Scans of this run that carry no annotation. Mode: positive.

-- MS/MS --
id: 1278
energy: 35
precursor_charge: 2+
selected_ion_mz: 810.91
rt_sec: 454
# m/z,INTENSITY
308.24,5
538.40,4
666.02,18
666.95,3
679.80,44
680.46,36
722.68,17
727.64,10
728.53,6
736.39,100
737.02,67
787.86,21
788.60,13
793.25,14
801.61,6
994.42,8
1065.49,12
1066.45,7
1164.52,25
1165.49,13
1221.52,12
1222.67,7

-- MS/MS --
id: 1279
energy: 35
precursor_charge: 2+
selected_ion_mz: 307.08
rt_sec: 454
# m/z,INTENSITY
130.13,100
131.19,3
242.71,34
260.78,4
269.65,46
275.64,65
289.03,6
298.57,90
299.24,13
355.10,99
356.19,8
381.08,7
409.28,14
466.17,4
484.13,61
485.10,5
538.13,17

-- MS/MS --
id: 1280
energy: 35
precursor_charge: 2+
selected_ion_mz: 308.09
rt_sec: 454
# m/z,INTENSITY
130.16,12
162.13,25
179.11,100
233.08,14
242.90,3
244.04,3
270.00,4
275.95,5
276.59,5
290.06,6
299.24,12
355.12,6
356.09,8
357.14,6
483.99,3
485.12,5
486.22,3

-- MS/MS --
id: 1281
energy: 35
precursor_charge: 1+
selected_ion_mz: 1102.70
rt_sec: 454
# m/z,INTENSITY
339.19,5
485.26,14
486.32,18
487.39,5
504.28,4
505.27,3
537.13,3
607.27,8
608.33,10
647.25,21
648.27,23
665.29,69
666.39,100
746.58,4
834.86,3
891.30,3
892.43,10
893.35,6
971.47,5
989.52,7
1043.88,7
1044.52,21
1074.38,5
1084.01,11
1084.73,32

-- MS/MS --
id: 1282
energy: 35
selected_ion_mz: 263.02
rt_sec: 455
# m/z,INTENSITY
89.26,8
101.21,10
122.08,6
134.18,11
150.13,13
156.88,9
163.41,4
171.13,17
173.03,21
174.94,5
177.16,13
181.10,4
200.22,6
201.16,7
202.05,10
206.15,5
207.26,9
217.04,39
219.22,11
221.11,5
227.13,7
228.11,27
231.01,16
233.25,8
245.06,100
245.98,47
248.34,23
254.50,17

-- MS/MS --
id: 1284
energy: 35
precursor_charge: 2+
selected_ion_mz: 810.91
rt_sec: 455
# m/z,INTENSITY
308.25,3
666.07,12
679.91,36
680.53,16
722.34,7
723.03,10
727.77,4
736.59,100
737.45,8
788.13,13
793.19,8
793.99,3
801.69,3
994.49,4
1065.41,7
1066.40,3
1164.54,16
1165.49,8
1166.47,3
1221.56,6
1222.57,4

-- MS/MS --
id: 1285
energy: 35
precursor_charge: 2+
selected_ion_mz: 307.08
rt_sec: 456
# m/z,INTENSITY
130.05,91
131.08,4
242.70,38
269.72,32
275.57,43
276.20,9
289.15,7
298.59,85
299.24,14
355.12,100
356.21,10
381.12,5
409.20,11
484.13,54
485.17,6
538.21,17

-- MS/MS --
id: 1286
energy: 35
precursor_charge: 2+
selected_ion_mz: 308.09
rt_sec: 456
# m/z,INTENSITY
130.07,18
131.19,4
162.11,26
179.05,100
233.16,16
242.90,5
243.95,4
270.19,8
276.18,11
290.23,5
299.26,15
355.12,9
356.14,9
357.07,6
484.14,3
485.13,7
486.14,3

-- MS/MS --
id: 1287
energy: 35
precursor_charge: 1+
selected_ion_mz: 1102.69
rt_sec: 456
# m/z,INTENSITY
339.28,10
340.29,3
357.21,5
485.33,22
486.26,26
487.26,7
504.36,7
536.43,4
599.28,4
607.29,7
608.35,7
633.50,4
647.31,24
648.36,25
665.28,96
666.33,100
834.96,4
874.60,6
891.84,5
892.66,11
893.56,10
971.62,9
989.44,4
1043.51,6
1044.50,28
1074.32,4
1084.11,21
1084.77,37

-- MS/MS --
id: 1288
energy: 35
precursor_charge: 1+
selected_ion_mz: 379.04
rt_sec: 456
# m/z,INTENSITY
310.12,38
311.03,100

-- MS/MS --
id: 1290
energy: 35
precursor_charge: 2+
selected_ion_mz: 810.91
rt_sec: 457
# m/z,INTENSITY
665.81,6
666.62,8
680.08,49
680.93,7
722.37,7
722.98,6
727.74,6
736.56,100
737.55,11
788.19,24
793.33,10
801.76,5
994.41,4
1065.46,7
1066.54,4
1164.52,19
1165.61,8
1221.65,9
1222.63,4

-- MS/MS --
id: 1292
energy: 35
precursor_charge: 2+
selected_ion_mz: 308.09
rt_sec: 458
# m/z,INTENSITY
130.07,23
131.06,6
144.01,4
162.06,29
179.02,100
233.15,17
242.88,8
244.00,6
245.17,3
269.91,6
275.52,4
276.25,12
280.11,4
290.05,6
298.98,20
299.62,7
355.08,13
356.08,11
357.07,7
484.07,7
485.11,8
486.15,4

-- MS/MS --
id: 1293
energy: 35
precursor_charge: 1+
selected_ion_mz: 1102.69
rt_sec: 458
# m/z,INTENSITY
339.28,7
391.38,4
485.25,30
486.20,19
487.27,3
514.44,3
607.22,10
608.41,8
632.38,6
633.44,6
647.34,42
648.28,27
665.30,100
666.28,91
745.46,5
746.32,4
874.90,3
891.51,5
892.41,13
893.57,9
971.64,6
988.46,6
989.43,4
1043.47,14
1044.45,22
1074.43,5
1083.64,18
1084.63,36

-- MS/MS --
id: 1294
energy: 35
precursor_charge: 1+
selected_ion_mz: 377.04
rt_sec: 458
# m/z,INTENSITY
307.99,33
308.94,100

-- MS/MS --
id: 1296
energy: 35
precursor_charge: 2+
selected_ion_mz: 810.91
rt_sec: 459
# m/z,INTENSITY
666.09,12
680.07,47
681.03,5
722.56,10
727.73,6
736.61,100
737.43,12
788.12,23
789.01,3
793.15,6
793.81,3
801.75,5
994.48,4
1065.43,7
1066.49,3
1164.56,21
1165.57,8
1221.62,8
1222.59,3

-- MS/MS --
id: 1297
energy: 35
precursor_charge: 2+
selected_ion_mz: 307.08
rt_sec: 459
# m/z,INTENSITY
130.14,100
131.12,4
242.77,36
260.80,5
269.74,41
275.64,57
288.95,6
298.56,91
299.31,9
355.09,98
356.17,10
381.15,8
409.23,8
484.17,63
485.13,5
538.23,12
539.33,4

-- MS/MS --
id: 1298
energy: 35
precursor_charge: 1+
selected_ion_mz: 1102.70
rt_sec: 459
# m/z,INTENSITY
339.18,8
391.40,3
392.24,3
485.31,9
486.17,19
487.25,5
607.36,8
608.43,9
633.16,3
647.27,19
648.38,27
665.35,78
666.42,100
746.46,4
892.55,8
893.36,10
971.48,10
989.60,6
1043.77,4
1044.56,22
1083.66,7
1084.69,45

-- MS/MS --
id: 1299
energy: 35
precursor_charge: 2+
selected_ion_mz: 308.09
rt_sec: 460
# m/z,INTENSITY
130.05,34
131.01,5
162.08,33
179.08,100
233.21,18
243.01,10
243.97,5
270.01,8
270.76,4
275.87,12
276.60,6
280.05,4
290.12,6
298.97,26
299.76,6
355.05,20
356.08,11
357.15,8
484.10,10
485.11,12
486.15,7

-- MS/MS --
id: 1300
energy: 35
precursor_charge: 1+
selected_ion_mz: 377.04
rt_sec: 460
# m/z,INTENSITY
307.96,31
308.98,100

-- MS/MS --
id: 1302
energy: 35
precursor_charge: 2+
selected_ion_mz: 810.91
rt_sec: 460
# m/z,INTENSITY
666.07,13
680.11,44
681.00,6
722.71,11
728.04,5
736.61,100
737.46,10
787.88,11
788.53,6
793.52,7
801.59,3
994.50,4
1065.50,5
1066.53,3
1164.56,19
1165.55,11
1221.57,7
1222.60,4

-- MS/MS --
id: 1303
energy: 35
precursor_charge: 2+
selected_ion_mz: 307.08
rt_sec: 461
# m/z,INTENSITY
129.99,97
130.99,3
179.20,3
242.60,33
243.23,9
269.74,33
275.71,48
288.97,5
298.69,100
355.13,97
356.10,9
381.08,8
409.20,10
484.14,59
485.21,6
538.10,14

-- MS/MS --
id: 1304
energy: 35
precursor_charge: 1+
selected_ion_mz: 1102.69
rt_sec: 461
# m/z,INTENSITY
339.23,10
372.26,5
485.34,19
486.37,17
487.27,8
514.39,4
536.31,5
599.50,4
607.23,13
608.17,10
637.28,5
647.33,25
648.36,33
665.45,100
666.44,99
745.56,4
835.29,7
875.30,4
891.51,4
892.41,17
893.21,7
970.81,5
971.56,6
989.66,5
1044.44,25
1074.69,4
1083.91,12
1084.61,39

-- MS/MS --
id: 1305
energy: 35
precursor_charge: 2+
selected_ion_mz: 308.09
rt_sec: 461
# m/z,INTENSITY
130.06,36
131.13,7
162.02,33
179.07,100
233.11,19
242.87,7
243.94,6
269.95,11
270.70,4
275.94,15
276.71,4
280.07,4
290.08,6
298.94,29
299.71,12
355.14,21
356.13,14
357.21,8
484.10,10
485.10,12
486.03,5
539.32,3

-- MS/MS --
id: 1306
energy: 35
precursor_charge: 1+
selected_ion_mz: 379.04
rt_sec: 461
# m/z,INTENSITY
310.07,34
311.03,100

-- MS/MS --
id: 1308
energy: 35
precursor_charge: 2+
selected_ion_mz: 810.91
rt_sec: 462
# m/z,INTENSITY
666.07,8
679.86,28
680.55,19
722.46,8
723.17,4
727.68,5
736.57,100
737.47,8
787.82,11
788.68,8
793.23,8
794.05,3
1065.46,8
1164.51,14
1165.50,10
1221.61,5
1222.62,3

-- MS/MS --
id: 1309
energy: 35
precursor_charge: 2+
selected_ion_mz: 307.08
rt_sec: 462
# m/z,INTENSITY
130.15,81
131.14,4
242.57,23
243.21,6
260.67,4
269.67,36
275.59,52
276.25,4
289.01,6
298.58,85
299.19,7
355.09,100
356.10,6
381.00,5
409.17,11
484.13,55
485.09,7
538.23,12

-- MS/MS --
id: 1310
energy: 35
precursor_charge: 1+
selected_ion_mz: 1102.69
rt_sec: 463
# m/z,INTENSITY
339.09,12
391.45,3
485.38,21
486.32,19
487.31,3
504.22,4
505.23,6
607.30,6
608.43,8
619.55,3
632.43,4
633.39,3
647.36,17
648.32,32
665.30,78
666.28,100
746.30,5
834.60,6
835.47,4
891.64,3
892.52,13
893.60,5
971.39,5
989.37,7
1044.38,26
1084.57,47

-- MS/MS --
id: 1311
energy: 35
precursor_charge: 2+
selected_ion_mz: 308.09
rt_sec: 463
# m/z,INTENSITY
130.03,40
131.11,7
144.06,3
162.10,26
179.15,100
233.11,15
242.94,12
243.92,10
245.12,3
269.99,14
270.69,4
275.93,20
276.65,6
280.04,9
290.20,6
298.92,36
299.69,15
355.13,24
356.12,14
357.23,9
410.18,3
484.12,13
485.10,11
486.10,7
539.12,3

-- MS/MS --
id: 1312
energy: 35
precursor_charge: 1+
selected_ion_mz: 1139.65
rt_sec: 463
# m/z,INTENSITY
1010.63,4
1053.59,4
1081.61,100
1111.71,3
1121.61,41

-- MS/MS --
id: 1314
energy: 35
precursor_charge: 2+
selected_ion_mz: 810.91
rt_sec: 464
# m/z,INTENSITY
665.86,7
666.67,8
680.08,53
680.94,7
722.42,8
723.12,6
727.72,3
736.58,100
737.39,16
788.03,19
793.28,6
801.61,6
994.50,5
1065.55,6
1164.60,19
1165.60,9
1221.57,6
1222.52,4

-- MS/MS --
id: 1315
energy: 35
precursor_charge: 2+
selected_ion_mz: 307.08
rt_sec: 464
# m/z,INTENSITY
129.98,85
242.69,30
269.57,26
270.23,3
275.69,49
288.98,8
298.57,72
299.26,7
355.12,100
356.15,6
381.08,6
409.11,10
484.09,55
485.19,5
538.08,11

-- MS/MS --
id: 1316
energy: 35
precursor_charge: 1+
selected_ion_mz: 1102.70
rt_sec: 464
# m/z,INTENSITY
339.16,10
391.31,5
485.28,17
486.38,15
487.26,4
504.33,5
536.23,4
599.42,4
607.25,8
608.44,8
647.25,25
648.29,26
665.28,100
666.34,98
712.93,4
745.53,6
834.46,4
835.35,5
891.82,5
892.52,14
893.39,10
971.47,7
989.62,5
1043.67,10
1044.46,24
1074.52,5
1083.66,7
1084.61,43

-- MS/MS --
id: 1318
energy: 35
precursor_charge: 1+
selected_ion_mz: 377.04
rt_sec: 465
# m/z,INTENSITY
308.01,30
308.99,100

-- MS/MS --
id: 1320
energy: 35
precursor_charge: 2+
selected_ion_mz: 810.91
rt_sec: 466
# m/z,INTENSITY
665.84,8
666.58,5
680.13,50
680.94,4
722.66,13
727.83,5
736.55,100
737.40,12
787.88,11
788.65,9
793.22,8
801.66,5
994.49,5
1065.56,7
1164.54,17
1165.56,10
1221.56,6
1222.61,5

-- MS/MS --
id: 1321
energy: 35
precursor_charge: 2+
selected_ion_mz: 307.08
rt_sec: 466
# m/z,INTENSITY
130.08,100
242.67,29
269.55,33
270.19,3
275.67,54
289.01,6
298.54,75
299.17,16
355.14,100
356.15,9
381.06,6
409.19,14
484.08,61
485.17,4
538.10,14

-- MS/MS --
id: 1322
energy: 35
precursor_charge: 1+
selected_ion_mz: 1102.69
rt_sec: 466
# m/z,INTENSITY
339.32,6
340.25,5
391.32,4
485.34,20
486.31,15
487.37,5
504.33,9
505.36,4
536.27,4
598.31,4
607.30,11
608.33,7
647.30,33
648.37,23
665.26,100
666.37,88
745.38,6
746.42,5
891.34,5
892.38,14
893.47,7
971.56,7
988.34,4
989.53,8
1043.43,13
1044.56,28
1083.57,18
1084.59,44

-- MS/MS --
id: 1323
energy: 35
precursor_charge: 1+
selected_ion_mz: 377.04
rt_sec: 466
# m/z,INTENSITY
308.00,31
309.02,100

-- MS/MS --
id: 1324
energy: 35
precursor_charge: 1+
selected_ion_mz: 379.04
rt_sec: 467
# m/z,INTENSITY
310.00,32
311.07,100

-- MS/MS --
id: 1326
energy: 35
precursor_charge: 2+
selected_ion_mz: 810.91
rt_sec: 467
# m/z,INTENSITY
666.14,12
680.06,57
680.94,6
722.65,13
727.78,4
736.58,100
737.44,13
787.86,11
788.60,14
793.23,10
801.67,4
994.44,4
1065.51,6
1164.50,18
1165.53,10
1221.55,6
1222.54,4

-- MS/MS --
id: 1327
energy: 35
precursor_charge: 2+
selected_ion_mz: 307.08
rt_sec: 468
# m/z,INTENSITY
130.05,100
131.16,3
242.64,25
243.25,5
269.68,42
275.59,44
276.24,6
289.05,6
298.61,83
299.25,13
355.08,95
356.15,11
381.11,6
409.19,24
484.16,56
485.16,6
538.11,9

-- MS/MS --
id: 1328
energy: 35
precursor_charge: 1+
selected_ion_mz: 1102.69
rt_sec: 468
# m/z,INTENSITY
339.09,8
372.36,4
485.33,18
486.32,17
487.34,5
504.27,7
514.33,5
536.33,4
598.38,6
607.19,11
608.27,12
647.38,30
648.26,29
665.31,100
666.28,78
745.32,4
746.46,4
891.41,5
892.42,13
893.49,10
970.40,5
971.44,5
989.52,4
1043.40,11
1044.54,32
1074.64,5
1083.53,14
1084.52,43

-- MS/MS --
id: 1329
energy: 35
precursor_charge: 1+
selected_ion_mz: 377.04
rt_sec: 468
# m/z,INTENSITY
307.99,32
309.01,100

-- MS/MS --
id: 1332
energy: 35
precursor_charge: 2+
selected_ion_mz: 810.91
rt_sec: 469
# m/z,INTENSITY
666.17,12
680.17,53
722.40,9
723.16,10
727.72,4
736.60,100
737.46,8
787.98,11
788.69,7
793.18,9
794.00,4
801.66,4
994.49,4
1065.52,6
1066.48,4
1164.54,15
1165.52,10
1221.64,6
1222.56,3

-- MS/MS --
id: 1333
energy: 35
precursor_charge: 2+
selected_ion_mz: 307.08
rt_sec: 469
# m/z,INTENSITY
130.14,100
131.18,4
242.83,30
269.66,34
275.69,50
288.97,4
298.69,91
355.10,100
356.10,10
381.01,5
409.11,14
484.09,58
485.10,6
538.11,15

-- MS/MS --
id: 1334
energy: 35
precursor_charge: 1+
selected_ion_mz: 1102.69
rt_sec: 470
# m/z,INTENSITY
339.22,7
391.37,3
485.33,16
486.35,14
487.41,5
504.21,4
536.37,3
599.39,5
607.20,6
608.34,10
619.40,3
647.27,26
648.30,34
665.44,84
666.44,100
835.60,4
876.58,4
891.62,5
892.49,8
893.43,9
971.45,10
989.52,5
1043.32,3
1044.43,26
1083.33,3
1084.63,40

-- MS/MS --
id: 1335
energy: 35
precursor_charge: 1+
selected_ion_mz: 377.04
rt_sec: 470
# m/z,INTENSITY
307.95,32
308.97,100

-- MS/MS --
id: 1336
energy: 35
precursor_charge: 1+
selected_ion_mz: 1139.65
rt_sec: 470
# m/z,INTENSITY
1010.61,5
1053.69,3
1081.61,100
1121.61,39

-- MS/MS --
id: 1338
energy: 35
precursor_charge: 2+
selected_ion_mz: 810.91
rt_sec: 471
# m/z,INTENSITY
308.22,3
456.32,4
666.02,20
666.95,3
671.54,4
680.07,80
680.95,8
722.61,18
723.42,3
727.78,6
736.40,100
737.04,75
787.91,12
788.68,14
793.17,9
794.04,5
801.81,7
994.52,5
995.56,4
1065.52,12
1066.56,7
1164.57,27
1165.58,17
1166.70,3
1221.59,11
1222.60,6

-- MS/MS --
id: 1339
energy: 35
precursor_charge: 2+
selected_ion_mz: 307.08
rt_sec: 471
# m/z,INTENSITY
130.13,97
131.11,4
177.05,4
242.54,25
243.23,7
269.66,30
275.60,48
276.20,4
289.04,10
298.64,94
355.14,100
356.14,8
381.03,8
409.19,12
484.11,46
485.10,5
538.10,12

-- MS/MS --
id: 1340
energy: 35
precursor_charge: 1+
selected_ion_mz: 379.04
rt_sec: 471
# m/z,INTENSITY
309.98,29
310.97,100

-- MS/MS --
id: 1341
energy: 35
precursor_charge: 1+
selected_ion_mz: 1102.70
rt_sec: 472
# m/z,INTENSITY
339.15,10
340.30,8
485.36,26
486.32,22
487.25,7
504.37,8
505.46,4
514.29,4
598.16,3
607.38,10
608.31,7
647.31,33
648.41,25
665.30,100
666.31,83
860.45,3
891.38,3
892.34,15
893.44,9
970.34,5
971.55,7
989.35,7
1043.45,11
1044.42,26
1074.67,6
1083.83,17
1084.60,39

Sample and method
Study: Comparison of leaf metabolites among spinach varieties 2
Accession: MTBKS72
